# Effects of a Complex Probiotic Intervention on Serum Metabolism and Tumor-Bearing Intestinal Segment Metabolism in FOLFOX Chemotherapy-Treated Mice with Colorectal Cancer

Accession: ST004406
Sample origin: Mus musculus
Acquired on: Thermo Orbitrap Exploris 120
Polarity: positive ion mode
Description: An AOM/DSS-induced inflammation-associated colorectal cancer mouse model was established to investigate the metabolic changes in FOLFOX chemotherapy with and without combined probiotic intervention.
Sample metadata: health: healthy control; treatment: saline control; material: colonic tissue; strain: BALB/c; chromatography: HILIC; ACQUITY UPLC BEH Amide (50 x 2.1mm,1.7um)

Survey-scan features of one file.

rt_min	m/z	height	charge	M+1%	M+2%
1.61	801.682	1.2e6	1	36	-
1.61	81.290	1.1e6	-	-	-
1.61	797.591	5.8e5	1	48	-
1.61	118.032	5.4e5	-	-	-
1.61	823.607	3.2e5	1	76	-
1.61	823.660	2.9e5	2	62	-
1.61	825.678	2.8e5	1	42	-
1.62	707.594	3.9e6	1	18	-
1.62	799.668	2.3e6	1	50	-
1.62	384.310	7.7e5	1	33	-
1.62	78.511	6.4e5	-	-	-
1.62	124.024	5.8e5	-	-	-
1.62	180.088	5.7e5	-	-	-
1.62	847.607	3.9e5	1	52	-
1.62	89.962	3.6e5	-	-	-
1.62	87.519	3.0e5	-	-	-
1.62	113.071	2.3e5	-	-	-
1.63	88.112	4.0e6	-	-	-
1.63	396.311	2.7e6	1	26	-
1.63	111.055	2.5e6	-	-	-
1.63	140.002	2.3e6	-	-	-
1.63	394.295	1.5e6	1	28	-
1.63	781.620	1.4e6	1	47	-
1.63	264.107	1.3e6	-	-	-
1.63	590.454	1.2e6	1	34	-
1.63	728.575	1.0e6	-	-	-
1.63	464.386	8.6e5	1	30	-
1.63	773.654	6.7e5	1	54	-
1.63	779.605	4.9e5	1	57	-
1.63	90.055	4.7e5	-	-	-
1.63	87.295	3.6e5	-	-	-
1.63	795.577	3.5e5	-	-	-
1.63	99.092	3.2e5	-	-	-
1.63	335.127	3.1e5	-	-	-
1.63	126.102	2.3e5	-	-	-
1.64	769.562	2.0e6	1	48	18
1.64	754.590	1.3e6	-	-	-
1.64	75.100	9.2e5	-	-	-
1.64	797.652	7.6e5	1	46	-
1.64	84.405	6.1e5	-	-	-
1.64	755.604	5.8e5	1	39	-
1.64	104.992	5.2e5	-	-	-
1.64	576.439	3.6e5	-	-	-
1.64	564.437	3.1e5	-	-	-
1.64	227.114	2.8e5	-	-	-
1.64	768.602	2.7e5	2	95	-
1.64	281.098	2.5e5	-	-	-
1.64	552.401	2.5e5	-	-	-
1.64	329.182	2.3e5	-	-	-
1.64	102.091	2.3e5	-	-	-
1.65	298.114	3.0e6	1	11	-
1.65	181.028	2.8e6	-	-	-
1.65	691.574	9.0e5	1	43	-
1.65	767.545	4.9e5	-	-	-
1.65	771.638	4.1e5	1	47	-
1.65	259.103	4.0e5	-	-	-
1.65	130.159	3.7e5	-	-	-
1.65	739.572	3.4e5	-	-	-
1.65	187.053	3.0e5	-	-	-
1.65	796.580	2.9e5	-	-	-
1.65	382.295	2.7e5	-	-	-
1.65	720.595	2.5e5	-	-	-
1.65	84.516	2.5e5	-	-	-
1.66	562.422	2.8e6	1	32	-
1.66	78.398	1.8e6	-	-	-
1.66	183.061	1.0e6	-	-	-
1.66	84.181	4.9e5	-	-	-
1.66	588.439	4.0e5	1	47	-
1.67	753.589	2.4e6	-	-	-
1.67	745.621	1.9e6	1	50	-
1.67	81.401	1.8e6	-	-	-
1.67	392.279	1.3e6	1	24	-
1.67	743.606	8.5e5	1	33	-
1.67	115.086	8.1e5	-	-	-
1.67	716.061	6.2e5	2	79	-
1.67	336.137	5.8e5	-	-	-
1.67	704.061	4.8e5	-	-	-
1.67	785.567	4.4e5	-	-	-
1.67	81.513	3.5e5	-	-	-
1.67	736.575	3.4e5	-	-	-
1.67	80.729	3.1e5	-	-	-
1.67	1081.358	2.4e5	-	-	-
1.67	84.292	2.3e5	-	-	-
1.68	536.406	1.5e6	-	-	-
1.68	199.001	1.4e6	-	-	-
1.68	546.390	1.4e6	1	42	-
1.68	81.066	1.2e6	-	-	-
1.68	1065.848	1.0e6	2	154	-
1.68	383.789	8.2e5	2	33	-
1.68	142.035	7.9e5	-	-	-
1.68	598.387	7.4e5	-	-	-
1.68	158.012	6.1e5	-	-	-
1.68	751.574	6.0e5	1	63	-
1.68	82.393	5.7e5	-	-	-
1.68	1079.859	5.6e5	2	114	-
1.68	81.178	5.5e5	-	-	-
1.68	436.355	5.3e5	-	-	-
1.68	600.399	2.9e5	-	-	-
1.68	544.377	2.8e5	-	-	-
1.68	82.504	2.8e5	-	-	-
1.68	574.423	2.5e5	-	-	-
1.68	496.420	2.3e5	-	-	-
1.69	368.279	1.4e6	1	25	-
1.69	80.618	8.3e5	-	-	-
1.69	329.149	7.7e5	-	-	-
1.69	560.405	6.3e5	-	-	-
1.69	726.057	5.5e5	-	-	-
1.69	329.316	4.8e5	-	-	-
1.69	1074.337	4.6e5	-	-	-
1.69	79.733	4.0e5	-	-	-
1.69	176.018	3.8e5	-	-	-
1.70	714.560	2.2e6	2	80	-
1.70	722.546	1.3e6	2	73	-
1.70	522.389	1.2e6	1	29	-
1.70	358.295	1.0e6	-	-	-
1.70	739.512	7.0e5	1	40	-
1.70	208.133	4.7e5	-	-	-
1.70	391.777	4.7e5	-	-	-
1.70	356.279	4.2e5	-	-	-
1.70	371.265	3.6e5	-	-	-
1.70	574.387	3.1e5	-	-	-
1.70	206.077	3.1e5	-	-	-
1.70	139.988	3.1e5	-	-	-
1.70	404.301	2.4e5	-	-	-
1.72	78.398	4.1e6	-	-	-
1.72	704.512	3.4e6	-	-	-
1.72	570.354	3.4e6	1	33	-
1.72	532.375	3.2e6	1	34	-
1.72	77.951	2.3e6	-	-	-
1.72	723.545	1.2e6	1	49	-
1.72	175.895	7.4e5	-	-	-
1.72	711.543	4.4e5	-	-	-
1.72	176.146	3.1e5	-	-	-
1.72	410.290	3.1e5	-	-	-
1.72	606.292	3.0e5	-	-	-
1.73	572.370	3.9e6	1	37	-
1.73	530.359	3.2e6	1	35	-
1.73	518.360	2.9e6	1	28	-
1.73	76.618	8.2e5	-	-	-
1.73	542.358	6.7e5	1	44	-
1.73	199.999	6.4e5	-	-	-
1.73	564.411	5.2e5	-	-	-
1.73	566.323	5.0e5	-	-	-
1.73	532.314	4.4e5	-	-	-
1.73	582.292	3.8e5	-	-	-
1.73	76.730	3.7e5	-	-	-
1.73	182.032	3.0e5	-	-	-
1.74	1182.910	3.5e6	1	68	25
1.74	1011.714	2.7e6	1	76	-
1.74	1168.895	2.2e6	1	60	-
1.74	87.044	1.8e6	-	-	-
1.74	999.713	1.0e6	1	53	-
1.74	516.341	8.7e5	-	-	-
1.74	75.061	6.9e5	-	-	-
1.74	200.996	5.2e5	-	-	-
1.74	126.591	2.6e5	-	-	-
1.75	88.112	3.5e6	-	-	-
1.75	1166.881	1.6e6	1	80	-
1.75	514.328	1.2e6	-	-	-
1.75	1049.690	9.2e5	-	-	-
1.75	1009.695	6.7e5	-	-	-
1.75	1051.704	4.7e5	-	-	-
1.75	144.020	2.6e5	-	-	-
1.76	344.279	4.0e6	1	20	-
1.76	178.134	3.5e6	-	-	-
1.76	973.695	2.2e6	1	37	-
1.76	1023.677	2.0e6	1	54	-
1.76	147.091	1.9e6	-	-	-
1.76	953.635	1.7e6	1	59	-
1.76	528.308	1.3e6	-	-	-
1.76	1047.675	1.2e6	1	74	-
1.76	109.522	7.0e5	-	-	-
1.76	608.463	7.0e5	-	-	-
1.76	997.696	6.6e5	-	-	-
1.76	530.298	4.7e5	-	-	-
1.76	75.172	2.7e5	-	-	-
1.77	955.650	2.1e6	1	64	-
1.77	951.617	9.0e5	-	-	-
1.77	500.310	4.7e5	-	-	-
1.78	983.683	3.6e6	1	52	-
1.78	957.666	3.5e6	1	53	-
1.78	106.632	2.8e6	-	-	-
1.78	831.693	2.7e6	1	57	29
1.78	904.587	2.5e6	1	62	-
1.78	538.396	2.0e6	1	34	-
1.78	1001.690	2.0e6	1	63	-
1.78	106.743	1.4e6	-	-	-
1.78	967.650	1.4e6	1	69	-
1.78	476.312	1.3e6	-	-	-
1.78	829.676	1.1e6	1	60	-
1.78	530.324	8.2e5	-	-	-
1.78	342.264	7.2e5	-	-	-
1.78	627.533	5.5e5	-	-	-
1.78	989.598	5.2e5	-	-	-
1.78	103.293	5.0e5	-	-	-
1.78	105.074	4.9e5	-	-	-
1.78	120.338	4.5e5	-	-	-
1.78	106.854	4.3e5	-	-	-
1.78	120.211	4.0e5	-	-	-
1.78	116.078	3.2e5	-	-	-
